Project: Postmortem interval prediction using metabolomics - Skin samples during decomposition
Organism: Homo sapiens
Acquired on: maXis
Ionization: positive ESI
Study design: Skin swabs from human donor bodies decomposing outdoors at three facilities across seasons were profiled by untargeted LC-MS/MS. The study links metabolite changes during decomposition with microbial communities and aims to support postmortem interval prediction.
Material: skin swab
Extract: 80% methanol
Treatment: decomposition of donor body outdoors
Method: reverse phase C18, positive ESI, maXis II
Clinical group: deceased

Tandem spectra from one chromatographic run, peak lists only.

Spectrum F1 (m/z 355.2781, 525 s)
m/z 171.0756/19.6  171.1248/18.1  189.1632/19.3  216.1668/14.3  222.0452/21.9  231.1409/9.8  240.0660/23.8  284.2673/25.7  285.2899/7.2  293.9481/4.9  337.2978/12.5  338.3303/19.6  353.2404/15.8  353.3246/14.0  355.2804/100.0

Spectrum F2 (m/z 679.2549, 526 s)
m/z 101.0953/5.1  109.1069/4.6  199.1399/5.0  233.1686/5.3  293.2170/5.2  323.2043/5.3  327.0616/5.3  337.0703/16.9  337.1047/40.2  338.0960/9.6  365.1378/100.0  366.1254/18.2  367.1657/8.1  439.2102/8.9  445.2309/4.8  489.2224/4.9  495.2310/5.4  495.2694/10.2  551.2560/8.2  551.3281/15.6  552.2011/5.1  607.3484/5.4  607.3879/5.5  663.4577/22.4  664.4100/11.8  664.4661/26.9  676.4899/12.7  677.4616/5.6

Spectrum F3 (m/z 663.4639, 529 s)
m/z 227.1270/11.1  249.1583/10.5  296.1626/9.6  307.1183/11.3  323.2093/9.8  327.0231/10.0  327.0776/28.0  328.0800/12.5  334.1936/13.1  350.1497/11.1  365.1434/12.9  368.3594/12.2  378.1733/14.5  383.1488/38.5  384.1515/15.2  439.2053/62.5  495.2552/71.1  496.2680/53.0  496.3085/11.4  503.3608/9.6  519.3756/12.5  551.3101/26.9  605.7504/10.0  607.4084/25.0  608.3687/14.5  661.4726/10.0  661.4965/10.3  663.4644/100.0

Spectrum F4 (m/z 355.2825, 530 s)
m/z 165.0919/16.3  197.0685/15.4  217.0739/7.4  235.1299/14.0  270.2791/5.6  315.2037/6.8  351.2565/6.8  353.1801/11.9  353.2334/14.8  355.2789/100.0

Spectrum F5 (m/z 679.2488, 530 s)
m/z 295.0843/4.6  337.1058/41.1  338.0956/10.2  338.1255/8.0  339.1015/7.4  365.1343/100.0  366.1421/18.4  367.1267/5.7  383.1332/4.3  399.2417/4.8  439.2025/9.6  453.3423/5.2  495.2656/10.2  551.3288/5.3  552.2712/4.1  663.4606/11.1  664.4669/6.4  677.4270/4.5  677.4784/7.8

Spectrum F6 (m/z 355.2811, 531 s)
m/z 96.0885/9.3  163.0685/7.1  165.0853/8.7  211.1605/6.4  227.1291/7.6  254.1324/7.5  353.1678/9.8  353.1927/6.7  353.2717/8.0  353.3393/6.4  355.2775/100.0

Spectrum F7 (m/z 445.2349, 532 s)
m/z 109.0641/8.1  125.1030/19.2  132.1039/18.8  152.1108/13.5  166.1640/14.7  177.0291/13.9  179.0356/13.5  179.0719/10.5  197.1574/10.9  231.1985/6.8  233.0835/11.1  315.0758/7.9  316.1002/12.4  353.3098/13.5  353.3450/11.3  361.3878/6.6  389.1217/7.3  399.3675/10.9  405.3328/8.3  427.3070/14.1  428.3153/6.6  428.3654/9.8  429.3802/11.1  443.2823/10.3  443.3374/21.4  443.3704/7.7  443.4093/9.6  445.2293/100.0

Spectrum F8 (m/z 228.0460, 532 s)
m/z 95.0264/12.1  121.1024/14.7  127.0719/11.7  127.1168/4.8  138.1052/12.9  143.8230/13.5  149.1298/6.8  192.1375/8.7  209.1184/11.3  209.1467/9.1  210.1468/7.4  211.0990/9.7  211.1361/7.4  228.0436/100.0

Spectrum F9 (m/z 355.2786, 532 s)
m/z 146.1019/13.6  159.1142/9.5  172.9807/8.4  215.1902/13.4  222.0489/10.6  298.0948/5.8  340.3269/11.7  353.2808/7.6  355.2802/100.0

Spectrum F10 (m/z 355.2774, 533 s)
m/z 261.7731/100.0  287.1360/69.4  311.1618/93.9  334.2848/79.6  336.2353/75.5  336.3126/40.8  339.3066/79.6  353.2543/83.7  353.3168/42.9

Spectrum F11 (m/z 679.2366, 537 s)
m/z 95.0895/4.1  96.0457/4.2  133.1002/4.4  175.1255/4.9  199.1804/4.8  211.0918/4.0  216.0840/4.2  239.0806/4.2  266.1325/5.2  267.1458/4.4  309.2015/4.1  337.1059/46.9  338.1062/13.2  365.0658/5.1  365.1360/100.0  366.0655/5.1  366.1364/8.3  367.1495/6.0  423.2729/4.9  439.3496/4.2  508.3809/5.6  675.4471/5.7  675.4919/4.0  677.4497/9.8

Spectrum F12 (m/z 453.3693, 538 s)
m/z 95.0680/20.5  116.0264/17.1  132.0918/17.8  135.0958/18.5  137.1369/26.7  163.1078/16.8  173.1316/15.4  179.1775/14.7  189.1628/18.2  191.1834/16.4  196.1370/17.8  199.1582/17.8  203.1691/21.9  217.2010/19.9  263.1207/17.8  269.2294/23.6  272.2120/17.5  275.1660/21.9  276.1867/20.2  301.2220/16.1  315.1799/24.7  324.2536/18.5  351.2949/15.4  393.2976/13.7  405.3235/14.0  413.3076/16.4  451.3423/27.7  453.3641/100.0

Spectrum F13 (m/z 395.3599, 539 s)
m/z 95.0894/27.6  97.1027/19.4  154.0240/4.9  154.8562/4.6  186.0813/10.7  194.1674/10.4  194.1979/10.9  201.1602/14.2  213.1667/20.2  221.1251/18.0  225.1602/10.1  255.2120/9.3  268.1742/13.4  283.2400/10.4  301.2582/8.7  301.2891/13.7  322.2602/15.3  325.2863/19.7  337.1152/10.1  353.3692/6.6  393.3057/5.2  393.3887/5.2  395.3651/100.0

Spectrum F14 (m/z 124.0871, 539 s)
m/z 123.0509/2.9  123.0972/0.8  123.9296/1.3  124.0211/1.9  124.0635/11.4  124.0867/100.0

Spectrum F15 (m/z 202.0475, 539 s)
m/z 87.0268/10.3  202.0469/100.0

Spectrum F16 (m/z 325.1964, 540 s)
m/z 199.0841/7.8  256.2717/7.3  297.2531/10.1  314.1187/3.1  325.1989/100.0

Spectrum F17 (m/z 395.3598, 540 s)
m/z 95.0854/47.8  107.0877/45.1  111.0801/48.7  129.0637/54.0  159.1195/100.0  160.1129/32.7  169.1031/36.3  173.1278/54.9  188.1231/45.1  201.1682/45.1  211.1168/35.4  216.1877/39.0  231.1136/31.0  239.1804/44.3  255.2049/33.6  257.2242/32.7  283.2514/21.2  288.2794/47.8  297.2580/36.3  315.3264/16.8  323.2427/38.1  337.0839/42.5  338.1214/37.2  353.3236/23.0  377.3113/43.4  377.3383/34.5  379.3875/41.6  393.2967/51.4

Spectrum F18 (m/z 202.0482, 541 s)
m/z 201.0756/9.7  201.1140/6.0  201.1421/25.9  202.0505/100.0  202.1100/20.1

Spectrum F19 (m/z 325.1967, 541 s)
m/z 166.1577/9.4  193.0364/5.1  241.1696/14.0  249.1328/12.0  269.1309/12.5  284.2835/8.4  307.2365/9.7  321.8059/3.6  325.1952/100.0

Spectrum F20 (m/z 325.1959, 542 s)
m/z 105.0672/7.3  218.1768/7.5  233.1491/5.6  289.1876/6.4  307.2697/5.4  325.1994/100.0

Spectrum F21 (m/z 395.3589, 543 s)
m/z 95.0893/44.8  96.0903/50.5  119.0814/39.1  123.1218/78.1  145.0741/42.9  145.0949/43.8  147.1213/40.0  149.1215/84.8  159.1111/61.0  160.1150/42.9  161.1318/51.5  162.1389/40.0  163.1461/45.7  173.0820/66.7  241.1992/72.4  244.1765/49.5  275.2542/39.1  287.2603/49.5  290.2932/41.0  297.2453/45.7  299.2785/81.0  323.2628/43.8  337.1155/69.6  339.2921/48.6  375.3715/54.3  376.4063/56.2  377.3284/100.0  393.2786/79.1

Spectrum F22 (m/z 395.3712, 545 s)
m/z 82.0743/5.7  125.1348/6.2  131.0796/5.6  133.0845/9.9  145.1064/10.5  149.0245/4.6  151.1575/6.1  157.1016/4.7  159.1086/5.2  159.1272/5.7  161.1336/4.6  169.1565/6.1  189.1451/5.2  191.1817/5.4  195.1187/8.6  211.1330/5.4  247.2423/10.5  261.2548/6.3  275.2587/4.6  289.2841/6.7  297.2618/5.0  301.2622/5.8  337.0863/9.0  338.0935/5.1  377.2266/7.4  377.3283/7.5  393.3449/4.5  395.3699/100.0

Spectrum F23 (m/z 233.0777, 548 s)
m/z 188.0888/5.0  233.0788/100.0

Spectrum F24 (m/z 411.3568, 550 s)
m/z 83.0815/9.1  95.0866/15.1  109.1018/7.8  115.0618/13.1  145.0889/12.0  159.1191/12.0  171.1064/11.6  219.2002/11.8  221.2071/14.4  253.1981/14.7  255.1562/11.1  268.2721/9.1  273.2226/8.7  273.2677/8.2  285.2656/12.2  309.2597/7.8  315.2649/13.8  369.3223/11.8  393.4283/8.2  395.3925/8.0  409.3122/7.3  409.3430/20.0  411.3571/100.0

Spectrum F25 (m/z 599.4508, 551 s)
m/z 99.0824/8.9  133.0487/9.4  155.1255/8.9  175.1209/9.1  176.1346/12.1  181.1635/16.2  183.0799/12.3  185.1550/8.9  187.1131/9.2  201.1178/12.6  239.1609/10.7  257.2013/9.1  317.1661/64.5  318.1711/24.7  329.1873/12.4  345.2115/13.5  383.3188/12.1  385.4252/10.7  393.3461/9.2  411.3052/33.2  411.3571/100.0  412.3773/32.0  437.3779/14.4  545.5179/9.9  547.4274/9.2  584.4329/11.5  597.4650/19.2  599.4528/9.6

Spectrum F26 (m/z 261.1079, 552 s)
m/z 261.0315/7.5  261.0581/10.5  261.1070/100.0  261.6046/2.8

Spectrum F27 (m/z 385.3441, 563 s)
m/z 96.0915/16.0  97.0597/11.9  149.1320/10.5  163.0778/13.7  173.1280/13.7  203.0958/13.7  227.1900/17.2  231.2187/15.1  235.1338/12.5  271.1903/14.5  321.3140/15.1  327.3020/19.5  383.2085/13.1  383.2979/11.0  385.3399/100.0

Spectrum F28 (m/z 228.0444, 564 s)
m/z 85.0695/70.9  127.1136/55.7  148.8699/44.3  209.1444/100.0  210.1557/87.4

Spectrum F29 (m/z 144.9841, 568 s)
m/z 121.9682/100.0  144.9832/32.7

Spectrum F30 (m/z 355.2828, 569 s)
m/z 111.0355/28.6  114.0358/98.2  136.0719/57.1  177.0962/46.4  197.1275/87.5  222.0404/100.0  237.2526/80.4

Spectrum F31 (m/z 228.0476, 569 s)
m/z 123.0635/4.9  167.1417/18.0  209.0939/18.7  209.2525/7.1  228.0491/100.0

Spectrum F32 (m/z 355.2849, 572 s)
m/z 219.0975/78.4  267.1020/46.0  319.2361/75.7  353.2579/100.0

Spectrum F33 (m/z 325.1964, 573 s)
m/z 224.1979/2.8  269.1237/12.5  273.1748/3.0  322.1732/3.5  325.1978/100.0

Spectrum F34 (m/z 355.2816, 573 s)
m/z 273.1369/8.8  290.1376/7.4  336.2243/9.2  353.2739/8.4  355.2803/100.0

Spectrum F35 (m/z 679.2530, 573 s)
m/z 283.2451/7.8  283.2753/4.2  337.1049/56.9  338.1107/10.9  365.1357/100.0  366.1353/29.4  676.6166/5.2  677.5421/4.1  677.5845/4.3

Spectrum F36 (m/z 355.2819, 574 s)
m/z 94.1172/9.9  265.0065/7.4  335.3032/23.3  353.2377/13.4  355.2774/100.0

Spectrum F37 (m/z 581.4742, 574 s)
m/z 133.0827/9.1  152.1110/13.1  165.1250/8.2  189.1068/8.2  207.1863/14.0  221.2285/13.1  231.0626/11.2  246.1864/11.8  249.1512/9.1  261.2328/15.2  262.9654/12.5  267.1449/9.5  267.1595/13.3  281.2427/16.1  282.2971/8.5  298.6855/11.4  299.2413/15.9  300.2768/9.7  314.2686/16.7  321.2081/13.1  344.2224/8.7  395.3669/16.3  410.2976/8.2  411.3566/14.0  527.4514/9.3  579.3680/10.4  579.4548/16.7  581.4811/100.0

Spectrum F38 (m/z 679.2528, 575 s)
m/z 283.2596/5.2  337.0438/5.2  337.1022/44.5  338.0985/4.2  365.1380/100.0  366.0973/7.8  366.1350/16.2  677.5311/4.6

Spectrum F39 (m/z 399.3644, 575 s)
m/z 97.0654/16.9  107.0718/20.1  145.0859/23.3  161.0695/20.7  161.1148/16.2  163.1531/14.6  164.1373/13.1  177.1165/16.6  178.1270/19.1  259.2067/17.2  277.1365/15.3  286.2646/19.4  299.7133/17.5  300.0378/3.5  311.2812/15.0  313.2969/14.3  337.1105/16.6  338.1082/8.9  381.3352/15.9  397.3728/30.2  399.3602/100.0

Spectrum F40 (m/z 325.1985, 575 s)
m/z 155.1071/8.1  156.9570/16.6  168.0725/9.8  279.9033/13.6  323.1527/12.1  325.2007/100.0

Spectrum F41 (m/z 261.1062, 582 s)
m/z 104.1244/13.7  192.8798/8.4  261.1046/100.0

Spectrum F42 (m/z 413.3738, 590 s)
m/z 97.0641/25.3  98.0650/4.1  109.0549/9.9  111.1120/4.2  119.0855/4.9  123.0759/4.6  125.0436/5.7  151.1083/2.9  165.0412/4.8  172.1241/3.5  175.1060/4.0  181.0963/3.7  187.1452/3.9  189.1022/6.7  189.1568/2.7  193.1292/4.1  204.0509/4.8  233.1957/5.4  233.2292/1.4  255.1697/2.2  283.2417/3.9  343.1951/3.6  375.3874/4.6  395.3686/4.1  411.3017/3.5  411.3578/11.2  411.3923/3.6  413.3711/100.0

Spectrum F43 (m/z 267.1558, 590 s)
m/z 131.0855/26.4  139.0653/20.3  223.0863/8.8  227.1103/16.3  251.1997/17.3  265.1401/5.4  267.1531/100.0

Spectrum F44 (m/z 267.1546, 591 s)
m/z 161.1299/13.0  267.1533/100.0

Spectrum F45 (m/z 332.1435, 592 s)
m/z 85.1036/23.8  149.0625/100.0  150.0644/50.6  227.1231/28.1  330.2922/22.1

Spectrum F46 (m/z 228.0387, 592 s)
m/z 90.9758/61.4  109.0951/22.8  122.1048/96.5  172.1137/100.0

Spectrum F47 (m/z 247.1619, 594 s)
m/z 124.0826/100.0  125.0729/23.1  165.1149/15.8  179.9809/28.1  189.1147/20.8  247.1604/66.1

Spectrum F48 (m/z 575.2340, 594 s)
m/z 118.0887/8.9  234.0826/16.1  252.0051/17.6  259.0909/13.0  261.0573/11.8  261.1023/37.7  262.0014/5.8  262.0857/10.8  262.1208/14.9  264.0335/4.3  270.2850/8.9  297.2852/13.2  305.1703/7.9  337.1001/100.0  338.1093/22.4  345.1955/10.3  365.0705/8.7  365.1343/91.1  366.0780/12.3  366.1353/6.2  367.0982/8.7  528.8323/12.3  531.4905/9.9  573.4443/7.5

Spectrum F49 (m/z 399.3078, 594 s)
m/z 189.1371/14.5  217.0845/6.2  337.1130/14.3  338.0852/7.3  338.1043/9.6  339.1035/8.3  339.1658/6.0  341.1987/9.2  393.9384/4.3  397.1238/4.1  399.3049/100.0

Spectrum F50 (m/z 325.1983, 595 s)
m/z 183.1186/4.2  183.1465/8.6  192.1091/7.2  256.2688/8.1  269.1389/7.2  307.1844/5.2  323.1734/19.7  325.1993/100.0

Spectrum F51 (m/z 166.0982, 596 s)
m/z 124.0898/17.5  148.0848/11.0  166.1000/100.0
